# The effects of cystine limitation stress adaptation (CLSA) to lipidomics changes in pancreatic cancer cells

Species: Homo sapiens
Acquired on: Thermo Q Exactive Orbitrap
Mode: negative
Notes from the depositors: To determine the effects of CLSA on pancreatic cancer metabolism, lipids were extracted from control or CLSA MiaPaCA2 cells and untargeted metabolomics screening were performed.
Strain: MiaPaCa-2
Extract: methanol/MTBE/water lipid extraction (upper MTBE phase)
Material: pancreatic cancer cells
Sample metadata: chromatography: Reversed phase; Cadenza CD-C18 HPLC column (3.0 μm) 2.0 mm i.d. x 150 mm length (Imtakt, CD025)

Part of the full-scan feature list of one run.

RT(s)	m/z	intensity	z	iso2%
1006	234.1583	2.6e5	-	-
1008	249.9781	5.9e5	-	-
1008	521.2609	1.9e5	-	-
1008	321.1192	1.1e5	-	-
1008	307.1400	8.4e4	-	-
1010	685.5274	3.3e5	-	-
1010	435.1878	2.9e5	-	-
1010	417.1770	2.3e5	-	-
1010	347.1351	2.3e5	-	-
1010	157.0878	1.9e5	-	-
1010	758.5434	1.9e5	-	-
1010	359.1348	1.5e5	-	-
1010	445.2085	1.4e5	-	-
1010	255.1967	1.4e5	-	-
1010	275.1500	5.4e4	-	-
1013	767.4687	3.4e5	-	-
1013	837.5555	3.1e5	-	-
1013	144.0464	2.0e5	-	-
1013	479.2136	1.8e5	-	-
1013	255.0876	1.5e5	-	-
1013	329.1245	1.3e5	-	-
1013	403.1614	1.2e5	-	-
1013	318.1279	1.2e5	-	-
1013	215.0568	1.2e5	-	-
1013	910.5098	1.2e5	-	-
1013	248.9606	1.2e5	-	-
1013	477.1977	7.2e4	-	-
1016	772.5184	3.8e5	-	-
1016	439.4160	2.6e5	-	-
1016	305.1608	1.2e5	-	-
1016	445.1718	6.6e4	-	-
1019	669.4522	2.8e5	-	-
1019	519.2446	1.4e5	-	-
1019	239.1292	1.2e5	-	-
1022	836.5515	5.9e5	-	-
1022	271.1914	7.9e4	-	-
1022	194.0828	7.8e4	-	-
1022	160.0705	7.7e4	-	-
1022	291.1451	7.7e4	-	-
1022	307.0022	5.6e4	-	-
1022	243.1965	5.3e4	-	-
1024	868.5376	5.7e5	1	-
1024	754.4050	1.9e5	-	-
1024	387.1664	1.8e5	-	-
1024	953.2401	1.1e5	-	-
1024	276.0347	7.5e4	-	-
1024	283.1913	6.7e4	-	-
1024	255.1240	6.6e4	-	-
1024	361.1870	6.1e4	-	-
1024	289.1656	5.6e4	-	-
1027	244.9856	5.7e5	-	-
1027	294.9824	3.7e5	-	-
1027	162.9833	3.4e5	-	-
1027	291.0075	3.1e5	-	-
1027	308.9981	3.1e5	-	-
1027	257.9393	2.6e5	-	-
1027	341.0046	2.6e5	-	-
1027	273.0168	2.5e5	-	-
1027	373.0108	2.4e5	-	-
1027	431.1927	2.3e5	-	-
1027	276.9918	2.3e5	-	-
1027	209.0047	2.2e5	-	-
1027	373.1507	2.0e5	-	-
1027	344.9794	1.8e5	-	-
1027	391.1976	1.8e5	-	-
1027	169.0878	1.8e5	-	-
1027	358.9951	1.7e5	-	-
1027	211.0981	1.7e5	-	-
1027	335.1351	1.7e5	-	-
1027	469.0298	1.7e5	-	-
1027	475.2187	1.7e5	-	-
1027	305.0234	1.7e5	-	-
1027	149.0252	1.6e5	-	-
1027	173.1190	1.6e5	-	-
1027	808.5534	1.5e5	-	-
1027	437.0234	1.5e5	-	-
1027	274.1012	8.3e4	-	-
1027	405.0173	8.2e4	-	-
1027	327.1452	8.2e4	-	-
1027	391.0017	8.1e4	-	-
1027	423.0078	7.9e4	-	-
1027	433.1723	7.8e4	-	-
1027	421.1718	7.5e4	-	-
1027	369.0361	7.2e4	-	-
1027	189.0412	5.1e4	-	-
1030	804.5227	4.2e5	-	-
1030	754.4696	2.9e5	-	-
1030	203.0568	1.6e5	-	-
1030	901.5846	1.3e5	-	-
1030	285.2071	1.2e5	-	-
1030	505.2297	6.6e4	-	-
1030	311.9748	6.0e4	-	-
1032	259.0823	1.9e5	-	-
1032	163.0522	1.3e5	-	-
1032	394.9764	1.2e5	-	-
1032	217.1086	1.1e5	-	-
1032	455.0145	6.4e4	-	-
1032	319.0390	5.8e4	-	-
1035	926.5966	4.7e5	-	-
1035	742.5512	3.8e5	-	-
1035	892.5378	3.8e5	-	-
1035	918.5531	2.4e5	-	-
1035	255.0264	1.4e5	-	-
1035	253.1447	1.2e5	-	-
1035	213.1503	1.2e5	-	-
1035	377.1457	1.2e5	-	-
1035	271.2279	1.0e5	-	-
1035	211.1348	1.0e5	-	-
1035	461.2033	9.1e4	-	-
1035	257.1762	6.2e4	-	-
1039	878.5880	2.8e5	-	-
1039	158.9794	2.5e5	-	-
1039	206.9734	2.3e5	-	-
1039	253.1085	1.6e5	-	-
1039	784.5548	1.3e5	-	-
1042	670.4480	5.6e5	-	-
1042	737.4562	1.8e5	-	-
1044	902.5969	5.7e5	-	-
1047	425.3644	4.7e5	-	-
1050	173.0099	2.3e5	-	-
1056	864.5817	5.4e5	1	-
1060	677.4437	3.6e5	-	-
1060	924.6318	3.5e5	-	-
1060	383.3538	3.3e5	-	-
1060	693.4309	2.5e5	-	-
1060	355.0204	2.2e5	-	-
1060	173.1191	1.2e5	-	-
1060	145.0879	1.0e5	-	-
1063	308.9983	2.6e5	-	-
1063	287.1139	2.4e5	-	-
1063	437.0234	1.1e5	-	-
1066	359.1714	2.0e5	-	-
1066	373.1508	1.0e5	-	-
1066	387.0265	1.0e5	-	-
1068	716.4913	2.1e5	-	-
1068	317.1610	1.9e5	-	-
1068	180.9902	1.2e5	-	-
1068	271.1914	8.8e4	-	-
1071	733.4447	2.5e5	-	-
1071	303.1452	1.3e5	-	-
1071	301.0932	7.0e4	-	-
1071	188.1018	6.2e4	-	-
1074	734.4405	2.1e5	-	-
1074	439.3800	9.4e4	-	-
1074	187.1347	7.6e4	-	-
1074	250.1448	7.0e4	-	-
1074	211.0983	6.9e4	-	-
1074	219.1031	6.0e4	-	-
1077	808.5541	5.5e5	-	-
1077	734.5376	3.7e5	1	-
1077	867.5511	2.0e5	-	-
1077	154.9752	1.6e5	-	-
1077	259.0823	1.6e5	-	-
1077	209.0049	1.5e5	-	-
1077	758.5375	1.5e5	-	-
1077	405.0173	1.3e5	-	-
1077	472.8824	8.9e4	-	-
1077	178.9784	7.6e4	-	-
1077	509.2241	6.9e4	-	-
1080	674.4806	5.7e5	1	-
1080	771.5232	5.6e5	1	-
1080	822.5698	3.6e5	-	-
1080	391.1615	2.1e5	-	-
1080	331.1401	2.1e5	-	-
1080	333.1558	1.8e5	-	-
1080	403.1614	1.5e5	-	-
1080	681.4305	1.5e5	-	-
1080	229.0720	1.5e5	-	-
1080	155.0724	1.3e5	-	-
1080	223.0204	1.1e5	-	-
1080	285.1342	9.5e4	-	-
1080	329.1609	6.2e4	-	-
1080	163.0411	6.0e4	-	-
1083	481.4268	4.6e5	1	-
1083	760.5552	3.5e5	1	-
1083	245.1032	2.6e5	-	-
1083	871.5402	2.3e5	-	-
1083	435.1878	2.3e5	-	-
1083	243.1239	2.2e5	-	-
1083	241.0109	2.2e5	-	-
1083	144.9926	1.9e5	-	-
1083	323.0140	1.9e5	-	-
1083	169.0514	1.7e5	-	-
1083	239.0928	1.6e5	-	-
1083	344.9794	1.4e5	-	-
1083	333.1192	1.4e5	-	-
1083	476.8764	1.4e5	-	-
1083	417.1771	1.4e5	-	-
1083	175.0620	1.3e5	-	-
1083	447.1875	1.2e5	-	-
1083	233.1033	1.2e5	-	-
1083	239.1293	1.1e5	-	-
1083	263.1135	1.1e5	-	-
1083	158.0832	1.0e5	-	-
1083	227.1293	1.0e5	-	-
1083	449.2031	9.7e4	-	-
1083	243.1604	9.6e4	-	-
1083	285.0981	8.8e4	-	-
1083	189.0776	8.5e4	-	-
1083	433.1720	6.0e4	-	-
